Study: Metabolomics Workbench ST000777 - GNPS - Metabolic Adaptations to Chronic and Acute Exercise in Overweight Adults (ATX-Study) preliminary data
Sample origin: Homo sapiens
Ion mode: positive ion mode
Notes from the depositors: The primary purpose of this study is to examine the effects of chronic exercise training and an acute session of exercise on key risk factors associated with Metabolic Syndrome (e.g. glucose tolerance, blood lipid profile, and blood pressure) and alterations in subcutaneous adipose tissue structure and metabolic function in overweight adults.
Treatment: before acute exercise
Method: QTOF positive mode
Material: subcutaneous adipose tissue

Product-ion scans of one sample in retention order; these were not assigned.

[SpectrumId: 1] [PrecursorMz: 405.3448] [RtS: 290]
149.0202 [67],
241.0258 [10],
256.9636 [10],
322.2001 [45],
405.3453 [100]

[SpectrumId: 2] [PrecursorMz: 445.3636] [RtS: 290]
95.0818 [1],
137.0638 [5],
139.0742 [3],
151.0769 [4],
165.0802 [2],
316.1857 [7],
385.3348 [7],
399.3593 [8],
403.3490 [9],
417.3739 [10],
427.3476 [4],
428.3125 [12],
428.3533 [3],
445.3611 [100]

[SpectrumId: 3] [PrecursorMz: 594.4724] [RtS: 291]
83.0820 [8],
100.1108 [100],
267.2700 [14],
349.2281 [24],
457.0224 [37],
487.0675 [96]

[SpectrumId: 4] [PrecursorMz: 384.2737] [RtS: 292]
57.0743 [1],
73.0300 [8],
77.0389 [2],
121.0704 [2],
165.0927 [4],
220.9205 [1],
227.1260 [26],
255.1228 [35],
263.9492 [4],
367.2535 [2],
384.2730 [100]

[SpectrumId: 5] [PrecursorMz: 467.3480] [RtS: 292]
258.9604 [9],
467.3438 [100]

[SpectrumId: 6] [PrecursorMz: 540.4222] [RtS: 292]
88.1161 [13],
540.4258 [100]

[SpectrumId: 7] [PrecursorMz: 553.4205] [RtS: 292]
59.0635 [40],
321.1125 [5],
374.3288 [11],
553.4158 [100]

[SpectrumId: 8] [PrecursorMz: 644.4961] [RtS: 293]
89.0616 [2],
105.0713 [8],
106.0723 [4],
386.2835 [3],
387.2917 [4],
459.2761 [12],
503.3191 [2],
506.3635 [4],
521.3494 [3],
609.3980 [7],
626.4026 [6],
627.4177 [100],
644.4941 [30]

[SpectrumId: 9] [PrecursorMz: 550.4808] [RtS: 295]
88.1134 [49],
207.1414 [3],
235.1342 [1],
253.1466 [4],
317.1085 [3],
318.1016 [2],
318.1193 [1],
490.2521 [24],
533.3834 [11],
550.4809 [100]

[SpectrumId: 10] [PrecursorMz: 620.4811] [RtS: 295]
88.1137 [25],
239.1574 [9],
240.1679 [7],
310.9851 [10],
525.2150 [100],
525.2432 [6],
537.2572 [24],
537.2808 [7],
555.2442 [14],
555.2758 [40],
560.3600 [32],
561.3401 [21],
567.3150 [11],
620.4875 [72]

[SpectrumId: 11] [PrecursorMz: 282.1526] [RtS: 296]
73.0293 [26],
162.0125 [57],
219.1267 [100],
265.1211 [49]

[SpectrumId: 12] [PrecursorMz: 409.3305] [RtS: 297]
71.0901 [3],
149.0218 [51],
150.0310 [14],
165.0844 [3],
165.0905 [5],
167.0343 [21],
177.0844 [5],
179.1059 [7],
187.1076 [11],
191.1125 [4],
280.1678 [11],
293.1960 [9],
392.2870 [71],
409.3318 [100]

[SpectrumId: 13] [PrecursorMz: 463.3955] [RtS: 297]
83.0905 [7],
88.1145 [7],
127.0411 [5],
137.0610 [15],
139.0865 [4],
163.1058 [6],
165.0507 [5],
177.0896 [19],
179.0715 [13],
399.3619 [26],
403.3620 [16],
417.3700 [5],
427.3698 [22],
445.3686 [100]

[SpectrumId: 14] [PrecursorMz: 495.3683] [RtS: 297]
125.0583 [6],
153.0541 [9],
413.2656 [97],
418.0104 [14],
419.3227 [6],
419.3500 [100],
435.3433 [9],
477.3553 [12],
495.3641 [72]

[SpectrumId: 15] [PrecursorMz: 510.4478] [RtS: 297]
88.1153 [13],
100.1147 [18],
184.0734 [68],
428.3553 [28],
434.3632 [21],
469.3591 [15],
492.3409 [30],
510.4547 [100]

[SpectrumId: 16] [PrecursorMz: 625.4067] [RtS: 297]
105.0748 [2],
565.3334 [10],
625.4113 [100]

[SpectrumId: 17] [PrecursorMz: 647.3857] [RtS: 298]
88.1110 [4],
257.0993 [6],
486.3727 [1],
647.3857 [100]

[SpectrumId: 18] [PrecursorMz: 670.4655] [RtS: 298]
119.0870 [2],
367.2731 [2],
385.2968 [10],
385.3046 [2],
397.2652 [4],
501.3535 [4],
519.3539 [38],
625.4200 [7],
653.4302 [29],
670.4666 [100]

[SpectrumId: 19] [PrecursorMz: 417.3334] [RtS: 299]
88.1139 [34],
89.1153 [40],
151.0758 [74],
152.0795 [25],
153.0525 [100],
153.0788 [50],
206.1291 [58],
335.1275 [55],
357.2576 [11]

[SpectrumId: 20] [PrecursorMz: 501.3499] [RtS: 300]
413.2639 [100],
457.3668 [15]

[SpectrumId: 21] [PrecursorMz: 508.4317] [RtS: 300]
118.1193 [8],
463.3812 [9],
508.4362 [100]

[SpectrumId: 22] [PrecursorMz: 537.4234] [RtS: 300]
281.0555 [22],
282.0482 [16],
372.9254 [6],
504.1102 [44],
537.4236 [100]

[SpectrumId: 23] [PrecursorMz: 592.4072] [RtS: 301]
88.1135 [4],
455.3488 [75],
455.3654 [17],
532.2833 [81],
532.3138 [37],
532.3401 [100],
532.3517 [47]

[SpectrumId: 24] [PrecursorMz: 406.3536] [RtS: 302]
100.1123 [5],
102.1312 [2],
150.0257 [6],
285.9429 [8],
346.0775 [4],
389.2548 [5],
406.3518 [100]

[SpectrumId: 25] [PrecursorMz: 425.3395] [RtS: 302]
88.1129 [6],
133.0894 [3],
172.9913 [6],
183.1133 [2],
240.1728 [9],
244.9218 [7],
260.9550 [5],
365.0100 [6],
425.3354 [100]

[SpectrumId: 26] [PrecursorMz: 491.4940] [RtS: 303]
59.0640 [6],
83.0877 [11],
84.0857 [10],
100.1127 [97],
101.0713 [2],
101.1148 [35],
123.1152 [6],
167.0371 [4],
335.3313 [4],
352.3483 [3],
418.3930 [5],
418.4103 [8],
491.4911 [100]

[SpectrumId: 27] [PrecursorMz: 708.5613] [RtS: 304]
171.1316 [3],
184.0675 [5],
227.1996 [29],
317.2079 [2],
318.2154 [13],
409.2565 [6],
414.2590 [6],
517.4749 [86],
593.5170 [13],
691.4678 [15],
691.4965 [3],
708.5601 [100]

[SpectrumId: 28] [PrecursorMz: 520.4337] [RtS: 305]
88.1105 [59],
102.1298 [11],
124.1210 [20],
381.3357 [27],
381.3656 [24],
414.2578 [21],
446.3990 [44],
447.3746 [30],
447.4015 [15],
447.4194 [15],
503.3176 [8],
520.4372 [100]

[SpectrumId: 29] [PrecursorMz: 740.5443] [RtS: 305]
88.1126 [14],
350.3483 [4],
414.2649 [4],
582.3480 [2],
722.5024 [2],
740.5386 [100]

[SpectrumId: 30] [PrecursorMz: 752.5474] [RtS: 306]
100.1097 [2],
100.1134 [2],
119.0846 [2],
184.0723 [7],
239.2398 [1],
361.2289 [5],
385.2983 [2],
483.3756 [2],
517.4766 [8],
519.3823 [2],
582.3436 [4],
752.5449 [100]
